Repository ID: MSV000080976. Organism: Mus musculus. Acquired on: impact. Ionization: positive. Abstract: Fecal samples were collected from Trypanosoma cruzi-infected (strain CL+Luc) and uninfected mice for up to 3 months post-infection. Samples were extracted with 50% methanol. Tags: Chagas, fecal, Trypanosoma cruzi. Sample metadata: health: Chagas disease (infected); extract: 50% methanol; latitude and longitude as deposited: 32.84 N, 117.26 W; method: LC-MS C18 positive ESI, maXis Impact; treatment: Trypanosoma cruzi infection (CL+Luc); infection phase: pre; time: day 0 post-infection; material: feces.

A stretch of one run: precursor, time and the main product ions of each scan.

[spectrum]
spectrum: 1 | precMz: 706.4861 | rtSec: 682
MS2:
m=117.0970 h=44
m=380.2484 h=55
m=389.2543 h=60
m=409.2689 h=79
m=438.2897 h=84
m=447.2953 h=87
m=467.3102 h=83
m=496.3325 h=66
m=505.3350 h=63
m=525.3531 h=54
m=563.3759 h=66
m=621.4174 h=69
m=679.4599 h=73
m=706.4854 h=999

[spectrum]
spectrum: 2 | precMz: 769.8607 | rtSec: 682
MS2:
m=117.0973 h=50
m=389.2506 h=39
m=409.2690 h=49
m=417.2660 h=40
m=438.2895 h=46
m=446.2876 h=54
m=447.2952 h=39
m=475.3073 h=42
m=505.3347 h=45
m=533.3493 h=43
m=563.3763 h=45
m=621.4166 h=38
m=720.8304 h=44
m=769.8596 h=999

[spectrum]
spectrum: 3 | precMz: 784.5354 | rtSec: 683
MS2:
m=117.0980 h=42
m=157.1285 h=47
m=175.1367 h=53
m=389.2493 h=43
m=438.2865 h=40
m=439.2826 h=54
m=467.3125 h=54
m=468.3009 h=52
m=496.3307 h=49
m=526.3428 h=46
m=555.3643 h=49
m=584.3831 h=41
m=737.4997 h=39
m=784.5364 h=999

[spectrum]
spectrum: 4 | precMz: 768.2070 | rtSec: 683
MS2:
m=99.0866 h=670
m=117.0977 h=765
m=175.1380 h=737
m=233.1792 h=645
m=446.2873 h=639
m=447.2939 h=999
m=467.3113 h=731
m=475.3069 h=683
m=496.3300 h=749
m=504.3311 h=886
m=505.3367 h=613
m=563.3784 h=650
m=737.5006 h=683
m=764.8462 h=662

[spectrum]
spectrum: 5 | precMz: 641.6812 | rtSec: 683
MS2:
m=226.9553 h=36
m=417.2721 h=68
m=424.2763 h=49
m=446.2895 h=45
m=453.2928 h=69
m=460.8064 h=39
m=461.2988 h=46
m=468.3031 h=45
m=475.3172 h=37
m=477.3083 h=41
m=533.3477 h=47
m=547.3661 h=67
m=583.4105 h=36
m=641.6791 h=999

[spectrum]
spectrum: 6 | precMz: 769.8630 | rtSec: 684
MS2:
m=117.0971 h=42
m=388.2459 h=35
m=409.2699 h=33
m=417.2649 h=33
m=438.2973 h=39
m=447.2961 h=43
m=467.3105 h=46
m=475.3065 h=46
m=496.3301 h=37
m=504.3313 h=46
m=621.4182 h=38
m=679.4667 h=35
m=753.4996 h=34
m=769.8625 h=999

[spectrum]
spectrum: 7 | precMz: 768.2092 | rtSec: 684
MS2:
m=117.0971 h=999
m=157.1260 h=538
m=175.1381 h=804
m=388.2481 h=520
m=389.2529 h=525
m=446.2867 h=633
m=447.2951 h=674
m=467.3128 h=543
m=505.3357 h=524
m=533.3549 h=547
m=621.4186 h=697
m=721.1669 h=545
m=737.5065 h=662
m=753.4979 h=525

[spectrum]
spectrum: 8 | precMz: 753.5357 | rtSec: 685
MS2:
m=117.0975 h=651
m=157.1271 h=405
m=175.1398 h=461
m=424.2756 h=663
m=438.2893 h=504
m=447.2971 h=594
m=467.3131 h=586
m=563.3782 h=402
m=706.1553 h=779
m=706.4869 h=816
m=706.8249 h=545
m=709.4709 h=428
m=737.5068 h=451
m=750.5134 h=999

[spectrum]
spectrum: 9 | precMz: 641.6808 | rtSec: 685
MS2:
m=133.0916 h=45
m=157.1281 h=38
m=175.1414 h=37
m=402.2563 h=38
m=410.2588 h=39
m=438.2928 h=35
m=460.2976 h=35
m=461.2896 h=40
m=490.3188 h=48
m=505.3187 h=39
m=518.3474 h=49
m=525.8503 h=34
m=563.3715 h=47
m=641.6824 h=999

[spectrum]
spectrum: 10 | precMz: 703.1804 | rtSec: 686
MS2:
m=117.0965 h=625
m=380.2480 h=626
m=389.2524 h=758
m=409.2696 h=874
m=438.2894 h=983
m=447.2940 h=936
m=467.3109 h=999
m=467.8136 h=490
m=496.3313 h=847
m=505.3350 h=786
m=525.3513 h=648
m=563.3774 h=768
m=621.4179 h=797
m=679.4604 h=935

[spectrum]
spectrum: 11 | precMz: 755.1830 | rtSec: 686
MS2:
m=117.0971 h=49
m=175.1398 h=39
m=409.2679 h=45
m=424.2739 h=46
m=438.2906 h=42
m=447.2933 h=40
m=453.2990 h=61
m=467.3129 h=45
m=482.3174 h=49
m=511.3346 h=50
m=621.4188 h=42
m=706.1484 h=53
m=706.4851 h=62
m=755.1833 h=999

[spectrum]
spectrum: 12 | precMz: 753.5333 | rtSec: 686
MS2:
m=117.0970 h=544
m=175.1373 h=437
m=389.2538 h=471
m=419.2617 h=536
m=447.2915 h=496
m=467.3115 h=565
m=482.3153 h=619
m=511.3370 h=492
m=679.4615 h=527
m=706.1491 h=606
m=706.4860 h=999
m=706.8199 h=605
m=737.4986 h=504
m=750.5089 h=438
